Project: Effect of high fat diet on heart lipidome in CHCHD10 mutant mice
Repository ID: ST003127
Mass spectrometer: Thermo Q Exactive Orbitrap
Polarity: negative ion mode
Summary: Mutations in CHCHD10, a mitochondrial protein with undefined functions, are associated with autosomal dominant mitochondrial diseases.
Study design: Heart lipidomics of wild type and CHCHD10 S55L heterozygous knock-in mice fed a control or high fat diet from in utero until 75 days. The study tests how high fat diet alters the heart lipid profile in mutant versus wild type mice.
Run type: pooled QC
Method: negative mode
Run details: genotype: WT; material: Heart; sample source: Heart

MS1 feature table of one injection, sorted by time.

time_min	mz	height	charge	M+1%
24.29	1466.973	1.7e5	-	-
24.30	850.561	4.0e5	1	44
24.30	826.562	2.6e5	1	49
24.30	786.508	1.5e5	-	-
24.30	788.523	1.5e5	1	49
24.30	747.519	1.1e5	-	-
24.30	828.571	1.1e5	1	44
24.30	733.049	9.0e4	-	-
24.35	736.045	1.1e5	-	-
24.36	762.509	1.5e5	-	-
24.36	802.560	1.3e5	1	59
24.40	850.561	6.4e5	1	50
24.40	885.551	5.5e5	1	47
24.40	832.609	4.5e5	1	53
24.40	767.543	3.8e5	1	28
24.40	774.545	3.7e5	1	56
24.40	854.593	3.4e5	1	66
24.40	830.593	3.3e5	1	49
24.40	792.555	3.2e5	1	48
24.40	826.562	2.8e5	1	54
24.40	804.577	2.1e5	1	43
24.40	831.661	2.0e5	-	-
24.40	750.546	2.0e5	1	48
24.40	742.540	1.6e5	1	51
24.40	786.508	1.5e5	1	44
24.40	778.577	1.4e5	-	-
24.40	834.530	1.4e5	-	-
24.40	880.607	1.2e5	1	50
24.40	803.629	9.2e4	-	-
24.40	876.577	8.5e4	-	-
24.40	859.691	8.5e4	-	-
24.40	1185.737	8.3e4	1	79
24.45	932.867	1.1e5	1	63
24.52	850.561	5.3e5	1	52
24.52	832.608	3.6e5	1	46
24.52	885.551	3.3e5	1	56
24.52	767.543	3.2e5	-	-
24.52	854.593	3.0e5	-	-
24.52	826.562	2.3e5	1	46
24.52	750.546	1.8e5	1	46
